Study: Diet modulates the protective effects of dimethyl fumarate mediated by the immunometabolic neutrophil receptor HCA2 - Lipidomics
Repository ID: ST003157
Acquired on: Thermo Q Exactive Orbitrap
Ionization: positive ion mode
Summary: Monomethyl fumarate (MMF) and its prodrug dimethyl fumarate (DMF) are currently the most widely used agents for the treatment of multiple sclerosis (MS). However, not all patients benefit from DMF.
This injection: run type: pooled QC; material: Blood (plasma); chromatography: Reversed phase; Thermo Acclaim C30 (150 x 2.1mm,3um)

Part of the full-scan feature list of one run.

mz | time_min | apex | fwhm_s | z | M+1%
552.3414 | 2.93 | 6.5e5 | 10 | - | -
608.3069 | 2.93 | 5.6e5 | 9 | - | -
959.6060 | 2.93 | 5.6e5 | 11 | - | -
644.7516 | 2.93 | 5.5e5 | 14 | - | -
987.9502 | 2.93 | 5.5e5 | 14 | - | -
788.9949 | 2.93 | 4.9e5 | 15 | - | -
630.0762 | 2.93 | 4.9e5 | 13 | - | -
688.7778 | 2.93 | 4.8e5 | 15 | - | -
1137.6775 | 2.93 | 4.7e5 | 9 | - | -
673.7679 | 2.93 | 4.6e5 | 15 | 3 | 115
923.5755 | 2.93 | 4.2e5 | 10 | - | -
988.6232 | 2.93 | 4.1e5 | 11 | - | -
689.9364 | 2.93 | 4.1e5 | 14 | - | -
820.8458 | 2.93 | 3.6e5 | 10 | - | -
905.2320 | 2.93 | 3.3e5 | 10 | - | -
718.4636 | 2.93 | 3.2e5 | 13 | - | -
949.2574 | 2.93 | 2.8e5 | 10 | - | -
785.4911 | 2.93 | 2.6e5 | 11 | - | -
1031.6427 | 2.93 | 2.5e5 | 12 | - | -
846.5312 | 2.93 | 2.3e5 | 9 | - | -
859.7869 | 2.93 | 2.1e5 | 18 | - | -
586.3054 | 2.98 | 1.2e6 | 18 | - | -
744.9686 | 2.98 | 1.0e6 | 18 | 2 | 89
756.2263 | 2.98 | 9.7e5 | 15 | - | -
929.9203 | 2.98 | 8.9e5 | 17 | - | -
659.4273 | 2.98 | 8.0e5 | 10 | - | -
767.9864 | 2.98 | 5.8e5 | 21 | - | -
987.2813 | 2.98 | 5.6e5 | 18 | 3 | 190
875.8812 | 2.98 | 4.5e5 | 11 | - | -
790.2513 | 2.98 | 3.7e5 | 15 | - | -
890.8930 | 2.98 | 3.4e5 | 11 | - | -
894.2232 | 2.98 | 3.3e5 | 13 | - | -
1063.6631 | 3.02 | 3.0e6 | 23 | 1 | 63
826.5223 | 3.02 | 2.0e6 | 20 | - | -
371.0983 | 3.02 | 1.6e6 | 11 | - | -
767.4851 | 3.02 | 1.3e6 | 46 | - | -
778.2395 | 3.02 | 1.0e6 | 20 | - | -
299.0595 | 3.02 | 9.9e5 | 13 | - | -
734.4642 | 3.02 | 9.8e5 | 23 | - | -
885.2987 | 3.02 | 9.5e5 | 17 | - | -
701.6963 | 3.02 | 9.4e5 | 18 | - | -
944.9325 | 3.02 | 6.9e5 | 15 | - | -
615.4013 | 3.02 | 6.7e5 | 18 | - | -
864.5380 | 3.02 | 6.4e5 | 12 | - | -
712.9561 | 3.02 | 6.0e5 | 15 | - | -
766.9822 | 3.02 | 5.4e5 | 30 | - | -
861.5427 | 3.02 | 4.6e5 | 15 | - | -
899.2297 | 3.06 | 3.2e6 | 21 | 3 | 105
943.5899 | 3.06 | 2.9e6 | 28 | - | -
884.5552 | 3.06 | 2.8e6 | 24 | 3 | 152
840.5286 | 3.06 | 2.7e6 | 24 | 3 | 160
426.3547 | 3.06 | 2.3e6 | 12 | - | -
928.5803 | 3.06 | 2.2e6 | 23 | 3 | 139
688.5165 | 3.06 | 2.0e6 | 12 | - | -
871.8905 | 3.06 | 1.5e6 | 14 | - | -
847.5444 | 3.06 | 1.3e6 | 17 | 2 | 106
723.4587 | 3.06 | 1.2e6 | 24 | - | -
690.6895 | 3.06 | 1.1e6 | 12 | - | -
957.9311 | 3.06 | 1.1e6 | 23 | 3 | 190
701.4457 | 3.06 | 1.1e6 | 22 | - | -
891.5710 | 3.06 | 1.0e6 | 15 | 2 | 100
849.8639 | 3.06 | 9.1e5 | 19 | - | -
913.5843 | 3.06 | 6.3e5 | 16 | - | -
835.1882 | 3.06 | 6.0e5 | 32 | - | -
309.2763 | 3.06 | 4.7e5 | 24 | - | -
1261.8156 | 3.11 | 4.5e6 | 11 | - | -
1081.6359 | 3.11 | 3.7e6 | 11 | 1 | 54
855.2033 | 3.11 | 3.6e6 | 20 | 3 | 99
869.8790 | 3.11 | 3.5e6 | 19 | 3 | 120
534.2919 | 3.11 | 3.4e6 | 24 | 1 | 19
1029.6230 | 3.11 | 2.9e6 | 11 | - | -
811.1784 | 3.11 | 2.6e6 | 19 | 3 | 89
913.9050 | 3.11 | 2.6e6 | 19 | 3 | 113
1534.9936 | 3.11 | 2.6e6 | 14 | - | -
825.8534 | 3.11 | 2.0e6 | 19 | 3 | 128
929.5831 | 3.11 | 1.9e6 | 19 | - | -
644.4904 | 3.11 | 1.7e6 | 11 | - | -
869.5582 | 3.11 | 1.5e6 | 14 | 2 | 74
863.3186 | 3.11 | 1.4e6 | 22 | 1 | 64
796.5021 | 3.11 | 1.3e6 | 22 | - | -
803.5183 | 3.11 | 1.2e6 | 14 | 2 | 61
841.3374 | 3.11 | 1.2e6 | 17 | - | -
826.0330 | 3.11 | 1.1e6 | 14 | - | -
752.4768 | 3.11 | 1.1e6 | 23 | - | -
313.2712 | 3.11 | 9.1e5 | 17 | - | -
827.1937 | 3.11 | 7.3e5 | 26 | - | -
496.3669 | 3.17 | 2.9e6 | 14 | - | -
826.8555 | 3.17 | 1.4e6 | 19 | - | -
734.2131 | 3.17 | 1.2e6 | 29 | - | -
820.5118 | 3.17 | 9.5e5 | 14 | - | -
668.1758 | 3.17 | 7.8e5 | 17 | - | -
572.3670 | 3.21 | 4.3e6 | 15 | 1 | 22
1107.6503 | 3.21 | 1.9e6 | 23 | 1 | 34
512.4122 | 3.21 | 1.7e6 | 11 | - | -
454.2896 | 3.21 | 1.3e6 | 11 | - | -
781.8270 | 3.21 | 1.1e6 | 27 | 3 | 130
1055.6322 | 3.21 | 1.1e6 | 18 | - | -
1049.7318 | 3.26 | 2.9e6 | 11 | - | -
796.8368 | 3.26 | 1.9e6 | 25 | 3 | 80
550.3719 | 3.26 | 1.5e6 | 17 | - | -
468.3865 | 3.26 | 1.2e6 | 11 | - | -
1090.6888 | 3.26 | 9.9e5 | 11 | - | -
527.3828 | 3.26 | 6.4e5 | 9 | - | -
492.3048 | 3.30 | 4.3e6 | 16 | 1 | 28
567.3524 | 3.30 | 1.7e6 | 11 | - | -
762.8264 | 3.30 | 1.0e6 | 16 | - | -
612.3205 | 3.30 | 9.1e5 | 11 | - | -
1069.1930 | 3.30 | 8.3e5 | 11 | - | -
889.3342 | 3.30 | 8.0e5 | 11 | - | -
339.2868 | 3.30 | 6.8e5 | 14 | - | -
487.3495 | 3.35 | 3.6e6 | 14 | 1 | 25
560.3076 | 3.35 | 2.5e6 | 14 | - | -
545.3549 | 3.35 | 2.3e6 | 11 | - | -
718.4664 | 3.35 | 1.9e6 | 14 | 3 | 110
733.1415 | 3.35 | 1.7e6 | 14 | 3 | 86
527.3443 | 3.35 | 1.1e6 | 11 | - | -
1047.1727 | 3.35 | 9.0e5 | 11 | - | -
747.8163 | 3.35 | 8.4e5 | 21 | 3 | 136
346.3308 | 3.35 | 7.1e5 | 19 | - | -
540.3625 | 3.40 | 4.4e6 | 11 | 1 | 23
674.4398 | 3.40 | 3.6e6 | 16 | 3 | 118
689.1157 | 3.40 | 3.0e6 | 19 | 3 | 123
703.7909 | 3.40 | 2.7e6 | 19 | 3 | 127
958.6174 | 3.40 | 1.9e6 | 21 | 2 | 109
636.4188 | 3.40 | 1.5e6 | 10 | - | -
1002.6447 | 3.40 | 1.1e6 | 31 | 2 | 107
567.3344 | 3.40 | 7.7e5 | 10 | - | -
480.3055 | 3.40 | 7.1e5 | 11 | - | -
589.3178 | 3.40 | 7.1e5 | 10 | - | -
538.3107 | 3.40 | 6.0e5 | 8 | - | -
893.0373 | 3.40 | 5.6e5 | 10 | - | -
879.5714 | 3.40 | 5.6e5 | 13 | 2 | 92
636.7523 | 3.40 | 5.0e5 | 10 | - | -
531.3123 | 3.40 | 4.1e5 | 10 | - | -
827.9999 | 3.40 | 2.8e5 | 10 | - | -
645.0897 | 3.44 | 4.5e6 | 19 | 3 | 89
848.5091 | 3.44 | 1.0e6 | 13 | 2 | 70
857.5582 | 3.44 | 8.4e5 | 16 | 2 | 81
870.5220 | 3.44 | 8.1e5 | 10 | 2 | 84
839.9958 | 3.44 | 6.5e5 | 13 | 2 | 73
607.0663 | 3.44 | 4.2e5 | 8 | 3 | 101
950.1039 | 3.44 | 4.1e5 | 10 | - | -
592.7262 | 3.44 | 3.3e5 | 10 | - | -
902.5872 | 3.44 | 2.3e5 | 8 | - | -
885.0263 | 3.44 | 1.9e5 | 10 | - | -
315.0777 | 3.44 | 1.2e5 | 15 | - | -
659.7650 | 3.49 | 4.3e6 | 16 | 3 | 104
630.4143 | 3.49 | 3.8e6 | 19 | 3 | 101
936.6046 | 3.49 | 3.2e6 | 16 | 2 | 101
570.3496 | 3.49 | 2.1e6 | 16 | 1 | 25
480.3420 | 3.49 | 1.3e6 | 13 | 1 | 28
981.1324 | 3.49 | 1.3e6 | 24 | 2 | 63
795.9693 | 3.49 | 9.0e5 | 16 | 2 | 76
826.4959 | 3.49 | 8.3e5 | 13 | 2 | 98
804.4826 | 3.49 | 7.8e5 | 16 | 2 | 86
817.9826 | 3.49 | 7.5e5 | 16 | 2 | 70
835.5454 | 3.49 | 7.3e5 | 16 | 2 | 113
813.5315 | 3.49 | 6.3e5 | 16 | 2 | 114
884.0655 | 3.49 | 6.1e5 | 15 | - | -
773.9576 | 3.49 | 5.2e5 | 15 | 2 | 94
906.0774 | 3.49 | 4.2e5 | 13 | 2 | 99
511.2762 | 3.49 | 3.6e5 | 11 | - | -
928.0905 | 3.49 | 3.5e5 | 13 | 2 | 94
352.3183 | 3.49 | 3.0e5 | 8 | - | -
374.3002 | 3.49 | 2.8e5 | 11 | - | -
729.9310 | 3.49 | 2.3e5 | 12 | - | -
1326.7746 | 3.49 | 1.9e5 | 15 | - | -
502.3241 | 3.49 | 1.7e5 | 11 | - | -
578.0507 | 3.49 | 1.6e5 | 15 | - | -
346.0178 | 3.49 | 1.2e5 | 22 | - | -
914.5916 | 3.52 | 4.9e6 | 18 | 2 | 92
615.7390 | 3.52 | 3.5e6 | 18 | 3 | 93
601.0636 | 3.52 | 2.3e6 | 20 | 3 | 114
586.3883 | 3.52 | 1.4e6 | 22 | 3 | 80
862.0520 | 3.52 | 6.5e5 | 17 | 2 | 91
679.4134 | 3.52 | 6.4e5 | 11 | 1 | 42
782.4700 | 3.52 | 5.7e5 | 13 | 2 | 85
791.5193 | 3.52 | 4.6e5 | 17 | 2 | 97
695.3872 | 3.52 | 4.3e5 | 12 | - | -
751.9437 | 3.52 | 3.9e5 | 13 | - | -
595.3881 | 3.52 | 1.5e5 | 12 | - | -
784.5733 | 3.52 | 1.5e5 | 15 | - | -
840.0394 | 3.57 | 8.7e5 | 15 | 2 | 70
818.0264 | 3.57 | 7.5e5 | 17 | 2 | 88
389.9710 | 3.57 | 4.5e5 | 36 | - | -
769.5062 | 3.57 | 3.9e5 | 15 | 2 | 71
760.4580 | 3.57 | 2.3e5 | 17 | 2 | 116
1282.7501 | 3.57 | 2.0e5 | 17 | 1 | 67
738.4434 | 3.57 | 1.3e5 | 15 | - | -
796.0137 | 3.62 | 7.6e5 | 14 | 2 | 104
774.0008 | 3.62 | 7.3e5 | 16 | 2 | 84
571.7130 | 3.62 | 6.3e5 | 14 | 3 | 98
557.0378 | 3.62 | 3.0e5 | 14 | 3 | 78
302.0184 | 3.62 | 2.6e5 | 65 | - | -
445.2661 | 3.62 | 2.6e5 | 12 | - | -
1238.7244 | 3.62 | 2.4e5 | 21 | 1 | 66
747.4936 | 3.62 | 1.5e5 | 14 | 2 | 92
614.4802 | 3.62 | 1.5e5 | 12 | - | -
804.5270 | 3.65 | 4.6e6 | 16 | 2 | 87
782.5140 | 3.65 | 3.1e6 | 14 | 2 | 86
532.3343 | 3.65 | 2.3e6 | 12 | 1 | 23
473.2612 | 3.65 | 7.2e5 | 12 | 1 | 20
751.9878 | 3.65 | 4.2e5 | 14 | 2 | 73
632.1675 | 3.65 | 3.5e5 | 23 | 1 | 51
492.3418 | 3.65 | 3.4e5 | 14 | 1 | 49
570.4539 | 3.65 | 3.2e5 | 9 | - | -
1194.6992 | 3.65 | 3.1e5 | 14 | 1 | 47
1125.5191 | 3.65 | 2.9e5 | 9 | - | -
548.3089 | 3.65 | 2.0e5 | 9 | - | -
656.1661 | 3.65 | 2.0e5 | 17 | 1 | 39
678.1485 | 3.65 | 1.4e5 | 15 | - | -
381.2589 | 3.65 | 1.2e5 | 21 | - | -
600.3213 | 3.65 | 1.1e5 | 14 | - | -
580.7126 | 3.65 | 1.1e5 | 16 | - | -
676.2313 | 3.69 | 2.1e6 | 17 | 1 | 44
760.5014 | 3.69 | 2.0e6 | 12 | 2 | 84
738.4887 | 3.69 | 1.3e6 | 10 | 2 | 80
614.1784 | 3.69 | 1.1e6 | 15 | 1 | 28
716.4759 | 3.69 | 7.0e5 | 11 | 2 | 67
657.2000 | 3.69 | 4.9e5 | 18 | 1 | 43
530.3561 | 3.69 | 4.4e5 | 13 | 1 | 24
684.1613 | 3.69 | 4.1e5 | 20 | 1 | 39
526.4284 | 3.69 | 3.5e5 | 11 | - | -
706.1431 | 3.69 | 2.9e5 | 20 | 1 | 46
698.2131 | 3.69 | 2.8e5 | 15 | 1 | 45
728.1245 | 3.69 | 2.7e5 | 15 | 1 | 53
1150.6731 | 3.69 | 2.1e5 | 20 | 1 | 59
1231.3409 | 3.69 | 1.7e5 | 13 | 1 | 83
631.1606 | 3.69 | 1.7e5 | 20 | - | -
729.9755 | 3.69 | 1.6e5 | 10 | 2 | 101
1247.3321 | 3.69 | 1.5e5 | 17 | 1 | 88
471.2827 | 3.69 | 1.5e5 | 13 | - | -
674.2362 | 3.69 | 1.4e5 | 20 | - | -
508.3740 | 3.72 | 4.2e6 | 11 | 1 | 31
536.3689 | 3.72 | 1.5e6 | 13 | 1 | 35
369.3820 | 3.72 | 9.1e5 | 10 | 1 | 26
482.4028 | 3.72 | 2.8e5 | 14 | 1 | 38
558.3506 | 3.72 | 2.5e5 | 13 | 1 | 30
411.1698 | 3.72 | 2.0e5 | 13 | - | -
324.0011 | 3.72 | 1.9e5 | 139 | - | -
1106.6478 | 3.72 | 1.5e5 | 11 | - | -
720.1952 | 3.72 | 1.2e5 | 17 | - | -
430.3873 | 3.76 | 3.6e5 | 8 | 1 | 28
694.4633 | 3.76 | 3.5e5 | 15 | 2 | 69
438.3770 | 3.76 | 2.8e5 | 13 | 1 | 39
936.6796 | 3.76 | 1.9e5 | 6 | 1 | 38
672.4499 | 3.76 | 1.5e5 | 15 | 2 | 84
983.1562 | 3.76 | 1.2e5 | 20 | - | -
311.2927 | 3.76 | 1.2e5 | 25 | - | -
415.1257 | 3.78 | 1.4e6 | 8 | 1 | 30
537.1475 | 3.78 | 1.2e6 | 8 | 1 | 44
519.1370 | 3.78 | 1.1e6 | 8 | 1 | 42
447.2463 | 3.78 | 1.1e6 | 8 | 1 | 25
582.2051 | 3.78 | 1.0e6 | 8 | 1 | 48
575.1031 | 3.78 | 1.0e6 | 6 | 1 | 47
445.1182 | 3.78 | 8.2e5 | 8 | 1 | 31
299.0606 | 3.78 | 5.1e5 | 8 | - | -
407.2540 | 3.78 | 4.9e5 | 8 | 1 | 26
341.1072 | 3.78 | 4.8e5 | 8 | - | -
892.6530 | 3.78 | 3.6e5 | 6 | 1 | 37
666.4319 | 3.78 | 3.3e5 | 12 | 1 | 41
293.9722 | 3.78 | 3.0e5 | 8 | - | -
429.0871 | 3.78 | 2.9e5 | 8 | - | -
281.0489 | 3.78 | 2.6e5 | 8 | - | -
503.1056 | 3.78 | 2.4e5 | 8 | 1 | 52
322.0763 | 3.78 | 2.3e5 | 8 | - | -
367.9904 | 3.78 | 2.3e5 | 10 | - | -
373.0797 | 3.78 | 2.3e5 | 8 | - | -
268.9771 | 3.78 | 2.0e5 | 6 | - | -
295.9516 | 3.78 | 2.0e5 | 8 | - | -
385.0424 | 3.78 | 2.0e5 | 8 | - | -
488.2545 | 3.78 | 1.9e5 | 8 | - | -
331.0134 | 3.78 | 1.8e5 | 6 | - | -
267.0887 | 3.78 | 1.8e5 | 8 | - | -
266.9978 | 3.78 | 1.7e5 | 6 | - | -
297.0813 | 3.78 | 1.7e5 | 8 | - | -
332.9929 | 3.78 | 1.6e5 | 6 | - | -
1062.6216 | 3.78 | 1.6e5 | 14 | - | -
596.1964 | 3.78 | 1.5e5 | 8 | - | -
324.9851 | 3.78 | 1.4e5 | 8 | - | -
290.9461 | 3.78 | 1.3e5 | 6 | - | -
375.0934 | 3.78 | 1.2e5 | 8 | - | -
288.9667 | 3.78 | 1.2e5 | 6 | - | -
308.0242 | 3.78 | 1.2e5 | 6 | - | -
300.0598 | 3.78 | 1.2e5 | 6 | - | -
478.4367 | 3.80 | 6.9e5 | 10 | 1 | 39
848.6273 | 3.80 | 6.0e5 | 8 | 1 | 40
299.2568 | 3.80 | 4.7e5 | 10 | 1 | 30
377.3244 | 3.80 | 1.6e5 | 10 | - | -
463.2195 | 3.80 | 1.2e5 | 6 | - | -
428.3719 | 3.83 | 8.7e5 | 9 | 1 | 25
804.6017 | 3.83 | 8.2e5 | 9 | 1 | 47
574.3848 | 3.83 | 6.0e5 | 17 | 1 | 34
899.9040 | 3.83 | 1.3e5 | 17 | - | -
596.3667 | 3.83 | 1.1e5 | 12 | - | -
650.4371 | 3.86 | 2.6e6 | 13 | 1 | 39
760.5755 | 3.86 | 1.2e6 | 9 | 1 | 36
672.4188 | 3.86 | 7.9e5 | 9 | 1 | 34
476.7950 | 3.86 | 1.8e5 | 7 | 2 | 49
886.2869 | 3.86 | 1.4e5 | 9 | - | -
716.5496 | 3.90 | 1.2e6 | 9 | 1 | 41
454.3878 | 3.90 | 1.9e5 | 7 | - | -
672.5233 | 3.92 | 1.4e6 | 7 | 1 | 39
676.4522 | 3.92 | 4.8e5 | 16 | 1 | 42
600.4006 | 3.92 | 4.7e5 | 7 | - | -
628.4961 | 3.95 | 1.2e6 | 11 | - | -
614.3383 | 3.98 | 3.7e6 | 15 | 1 | 33
1331.3937 | 3.98 | 3.0e6 | 7 | - | -
891.3517 | 3.98 | 1.9e6 | 13 | 1 | 44
524.3161 | 3.98 | 1.8e6 | 13 | - | -
1139.5366 | 3.98 | 1.6e6 | 11 | 1 | 85
842.0244 | 3.98 | 1.4e6 | 10 | 2 | 101
1138.1991 | 3.98 | 1.3e6 | 10 | - | -
913.3341 | 3.98 | 1.2e6 | 17 | 1 | 37
524.3048 | 3.98 | 1.1e6 | 13 | - | -
584.4692 | 3.98 | 1.0e6 | 9 | - | -
524.4339 | 3.98 | 8.3e5 | 13 | - | -
869.3717 | 3.98 | 8.2e5 | 13 | 1 | 34
1161.5182 | 3.98 | 7.4e5 | 11 | 1 | 51
524.2413 | 3.98 | 5.9e5 | 11 | - | -
1019.7007 | 3.98 | 5.2e5 | 11 | - | -
630.3040 | 3.98 | 4.9e5 | 13 | - | -
1067.7021 | 3.98 | 4.6e5 | 9 | - | -
342.3067 | 3.98 | 3.4e5 | 13 | - | -
631.3289 | 3.98 | 3.3e5 | 22 | - | -
646.2752 | 3.98 | 3.1e5 | 15 | - | -
503.2507 | 3.98 | 3.1e5 | 11 | - | -
628.3545 | 3.98 | 3.1e5 | 15 | - | -
562.3248 | 4.03 | 4.8e6 | 13 | 1 | 37
808.0310 | 4.03 | 3.9e6 | 10 | 2 | 91
1073.7472 | 4.03 | 3.3e6 | 11 | 1 | 50
1085.6820 | 4.03 | 2.7e6 | 10 | 1 | 61
1103.7048 | 4.03 | 2.7e6 | 10 | 2 | 148
1205.6863 | 4.03 | 1.8e6 | 11 | 1 | 72
540.4463 | 4.03 | 1.1e6 | 11 | - | -
1127.6697 | 4.03 | 1.0e6 | 11 | 1 | 103
1154.6889 | 4.03 | 1.0e6 | 11 | 1 | 54
622.4071 | 4.03 | 8.8e5 | 12 | - | -
341.3032 | 4.03 | 8.5e5 | 13 | - | -
1099.1920 | 4.03 | 8.0e5 | 10 | - | -
1436.6964 | 4.03 | 6.6e5 | 10 | - | -
991.5228 | 4.03 | 6.1e5 | 10 | 2 | 99
447.2838 | 4.03 | 4.8e5 | 10 | - | -
1041.6808 | 4.03 | 4.3e5 | 11 | - | -
876.0201 | 4.03 | 3.9e5 | 10 | - | -
608.3210 | 4.03 | 2.9e5 | 13 | - | -
818.2999 | 4.03 | 2.9e5 | 22 | - | -
871.5762 | 4.03 | 2.9e5 | 15 | - | -
1095.7284 | 4.07 | 2.8e6 | 10 | 1 | 62
572.3666 | 4.07 | 2.6e6 | 12 | 1 | 36
482.3231 | 4.07 | 2.1e6 | 13 | - | -
540.3279 | 4.07 | 1.5e6 | 13 | - | -
682.3258 | 4.07 | 9.7e5 | 17 | 1 | 37
496.4190 | 4.07 | 6.8e5 | 13 | - | -
546.3948 | 4.07 | 6.5e5 | 13 | - | -
546.3071 | 4.07 | 5.9e5 | 13 | - | -
583.4174 | 4.07 | 4.3e5 | 13 | - | -
513.2939 | 4.07 | 3.8e5 | 15 | - | -
532.3744 | 4.07 | 3.6e5 | 7 | - | -
687.2785 | 4.07 | 3.0e5 | 15 | - | -
849.5635 | 4.07 | 2.9e5 | 17 | 2 | 71
465.2329 | 4.11 | 7.4e5 | 16 | - | -
750.3121 | 4.11 | 5.0e5 | 22 | - | -
604.3108 | 4.11 | 4.8e5 | 17 | - | -
526.2877 | 4.11 | 4.1e5 | 9 | - | -
504.3034 | 4.11 | 3.1e5 | 7 | - | -
584.2926 | 4.15 | 4.7e5 | 7 | - | -
563.5494 | 4.15 | 4.6e5 | 9 | - | -
338.3414 | 4.15 | 3.3e5 | 68 | 1 | 26
442.3313 | 4.15 | 2.3e5 | 7 | - | -
457.3275 | 4.15 | 1.9e5 | 5 | - | -
282.2782 | 4.17 | 8.4e5 | 13 | 1 | 19
594.4119 | 4.17 | 6.5e5 | 8 | - | -
391.3411 | 4.17 | 3.1e5 | 8 | - | -
406.3295 | 4.17 | 2.6e5 | 56 | - | -
386.3250 | 4.19 | 3.7e5 | 8 | 1 | 24
576.4021 | 4.19 | 3.0e5 | 10 | 1 | 34
667.5969 | 4.19 | 1.5e5 | 8 | - | -
408.3080 | 4.22 | 4.1e6 | 9 | 1 | 25
771.6454 | 4.22 | 3.2e6 | 7 | 1 | 47
362.3024 | 4.22 | 1.5e6 | 9 | 1 | 22
406.2923 | 4.22 | 1.3e6 | 9 | 1 | 25
266.1722 | 4.22 | 1.2e6 | 9 | 1 | 14
250.1773 | 4.22 | 6.1e5 | 9 | 1 | 20
368.3153 | 4.22 | 2.9e5 | 7 | 1 | 22
334.3075 | 4.22 | 2.5e5 | 9 | - | -
686.5416 | 4.22 | 1.4e5 | 9 | 1 | 42
793.6273 | 4.25 | 4.7e6 | 7 | 1 | 50
424.2820 | 4.25 | 1.3e6 | 11 | 1 | 26
431.3840 | 4.25 | 1.0e6 | 9 | 1 | 26
445.3749 | 4.25 | 2.3e5 | 22 | 1 | 26
371.1008 | 4.27 | 6.7e5 | 9 | 1 | 28
355.0695 | 4.27 | 4.9e5 | 9 | 1 | 26
445.1197 | 4.27 | 2.9e5 | 9 | 1 | 34
633.1502 | 4.27 | 2.6e5 | 8 | 1 | 57
385.0437 | 4.27 | 1.7e5 | 6 | 1 | 28
656.2260 | 4.27 | 1.6e5 | 8 | 1 | 65
366.2190 | 4.27 | 1.4e5 | 6 | 1 | 26
415.1270 | 4.27 | 1.2e5 | 8 | 1 | 39
642.5148 | 4.27 | 1.2e5 | 8 | - | -
